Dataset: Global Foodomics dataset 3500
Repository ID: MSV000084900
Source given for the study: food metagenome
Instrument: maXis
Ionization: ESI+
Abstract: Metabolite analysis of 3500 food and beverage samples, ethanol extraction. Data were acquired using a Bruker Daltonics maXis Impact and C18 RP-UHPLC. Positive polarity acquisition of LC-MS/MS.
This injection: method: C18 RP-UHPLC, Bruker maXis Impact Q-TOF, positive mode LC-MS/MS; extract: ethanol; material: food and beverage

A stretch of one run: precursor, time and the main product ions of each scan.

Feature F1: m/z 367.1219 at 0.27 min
203.053: 100%; 187.059: 57%; 205.068: 14%; 365.107: 6%; 204.058: 5%; 188.061: 5%; 215.054: 5%; 189.071: 4%; 201.052: 3%; 279.014: 3%

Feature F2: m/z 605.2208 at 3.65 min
605.222: 100%; 153.017: 15%; 249.117: 6%; 590.207: 4%

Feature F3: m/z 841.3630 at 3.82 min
249.113: 100%; 425.215: 17%; 250.114: 14%; 267.121: 5%; 426.220: 3%; 644.012: 2%; 251.118: 2%; 268.129: 1%; 219.105: 1%; 237.112: 1%

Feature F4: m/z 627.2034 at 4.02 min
624.034: 100%; 205.047: 32%; 625.039: 14%; 627.206: 12%; 542.009: 8%; 441.161: 5%; 271.098: 5%; 623.030: 4%; 541.009: 3%; 249.112: 3%

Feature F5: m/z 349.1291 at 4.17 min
167.071: 100%; 181.050: 68%; 137.061: 25%; 168.076: 18%; 163.040: 16%; 299.091: 15%; 138.065: 9%; 107.049: 9%; 269.077: 6%; 300.093: 5%

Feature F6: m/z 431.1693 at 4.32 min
431.168: 100%; 167.071: 17%; 357.099: 9%; 234.083: 7%; 205.050: 7%; 168.072: 5%; 181.048: 5%; 233.080: 5%; 337.068: 5%; 387.148: 4%

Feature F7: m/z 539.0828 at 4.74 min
493.039: 100%; 494.043: 26%; 461.015: 12%; 433.020: 9%; 462.021: 6%; 405.027: 6%; 495.046: 4%; 328.992: 4%; 465.047: 2%; 434.019: 2%

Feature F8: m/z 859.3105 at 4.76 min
441.152: 100%; 442.155: 28%; 443.164: 15%; 439.136: 11%; 459.163: 8%; 441.303: 4%; 425.211: 4%; 444.177: 3%

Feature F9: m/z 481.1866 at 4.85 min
137.060: 100%; 297.113: 29%; 265.088: 24%; 285.111: 21%; 138.065: 13%; 267.099: 8%; 283.097: 7%; 167.074: 6%; 181.085: 6%; 225.095: 6%

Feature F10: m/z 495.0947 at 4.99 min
315.015: 100%; 316.016: 15%; 167.072: 12%; 341.032: 8%; 151.040: 7%; 181.088: 5%; 137.059: 5%; 317.012: 4%

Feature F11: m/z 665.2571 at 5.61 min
665.257: 100%; 440.145: 53%; 441.149: 14%; 622.040: 6%; 425.117: 6%; 442.152: 3%; 167.072: 3%

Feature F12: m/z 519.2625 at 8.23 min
519.262: 100%; 363.171: 12%; 307.111: 7%; 364.175: 6%; 251.047: 3%

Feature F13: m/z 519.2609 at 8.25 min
519.261: 100%; 363.171: 16%; 307.110: 7%; 364.182: 4%

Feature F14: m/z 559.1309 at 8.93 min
559.133: 100%; 357.070: 12%; 223.063: 7%; 225.057: 6%; 287.004: 5%; 299.065: 5%; 300.061: 5%; 355.068: 4%; 224.066: 4%; 356.066: 4%

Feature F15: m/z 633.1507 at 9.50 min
633.150: 100%; 357.068: 19%; 355.069: 13%; 299.063: 11%; 223.062: 10%; 356.072: 9%; 301.056: 9%; 225.046: 7%; 285.011: 7%; 358.071: 6%

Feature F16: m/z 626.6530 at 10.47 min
623.030: 100%; 624.034: 69%; 541.006: 13%; 625.039: 9%; 559.019: 6%; 477.990: 6%; 478.995: 5%; 542.013: 5%; 190.899: 4%; 623.376: 4%

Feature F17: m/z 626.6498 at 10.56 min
623.032: 100%; 624.035: 68%; 541.010: 13%; 542.017: 8%; 190.903: 8%; 477.004: 7%; 478.996: 6%; 625.038: 5%; 540.006: 5%; 559.017: 5%

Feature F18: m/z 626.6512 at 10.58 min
623.031: 100%; 624.034: 70%; 541.009: 14%; 190.899: 10%; 478.992: 8%; 625.033: 8%; 542.016: 8%; 559.023: 7%; 477.991: 6%; 394.975: 5%

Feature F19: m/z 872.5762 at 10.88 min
872.576: 100%; 190.907: 8%; 707.449: 5%; 649.415: 5%; 591.371: 5%; 425.220: 5%; 533.325: 5%; 766.493: 4%; 849.598: 4%; 426.219: 4%

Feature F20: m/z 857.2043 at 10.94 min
855.205: 100%; 857.203: 59%; 358.066: 9%; 361.031: 7%; 190.904: 7%; 357.069: 6%; 299.062: 6%; 356.066: 4%; 223.066: 4%; 301.059: 4%

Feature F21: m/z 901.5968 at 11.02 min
901.596: 100%; 823.548: 6%; 417.241: 4%; 707.454: 4%; 881.581: 3%; 190.903: 3%; 591.366: 3%

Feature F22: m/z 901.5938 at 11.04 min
901.593: 100%; 899.112: 5%; 765.496: 5%; 649.417: 4%; 417.243: 3%; 190.904: 3%; 591.360: 3%; 203.127: 3%; 475.292: 3%; 899.649: 3%

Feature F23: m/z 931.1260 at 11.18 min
931.120: 100%; 425.214: 9%; 928.642: 7%; 87.045: 6%; 475.292: 5%; 708.461: 4%; 190.901: 4%; 533.324: 4%; 907.609: 3%; 929.162: 3%

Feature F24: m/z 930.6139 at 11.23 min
930.619: 100%; 425.215: 9%; 765.433: 5%; 533.335: 5%; 707.452: 5%; 928.151: 4%; 591.381: 4%; 649.417: 4%; 823.526: 4%; 229.142: 3%

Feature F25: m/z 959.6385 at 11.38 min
959.637: 100%; 707.458: 6%; 957.149: 5%; 823.535: 4%; 939.636: 4%; 649.420: 4%; 765.499: 4%; 417.250: 3%; 591.371: 3%; 957.651: 3%

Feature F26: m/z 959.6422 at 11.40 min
959.637: 100%; 649.416: 7%; 765.487: 5%; 957.669: 4%; 591.368: 4%; 475.284: 4%; 881.585: 4%; 957.168: 3%; 158.964: 3%; 956.164: 3%

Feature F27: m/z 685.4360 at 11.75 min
685.436: 100%

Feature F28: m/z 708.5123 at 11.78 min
607.393: 100%; 551.329: 91%; 663.455: 86%; 495.267: 84%; 608.392: 51%; 664.455: 42%; 552.329: 33%; 496.269: 25%; 609.401: 13%; 439.200: 10%

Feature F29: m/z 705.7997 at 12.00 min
705.800: 100%; 591.379: 8%; 607.389: 7%; 551.328: 6%; 475.286: 5%; 226.953: 4%; 533.331: 4%; 425.213: 4%; 423.279: 4%; 690.455: 4%

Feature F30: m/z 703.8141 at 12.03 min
690.460: 100%; 690.137: 49%; 475.287: 46%; 417.247: 45%; 533.331: 44%; 394.246: 41%; 701.427: 39%; 425.223: 37%; 568.382: 37%; 132.989: 34%
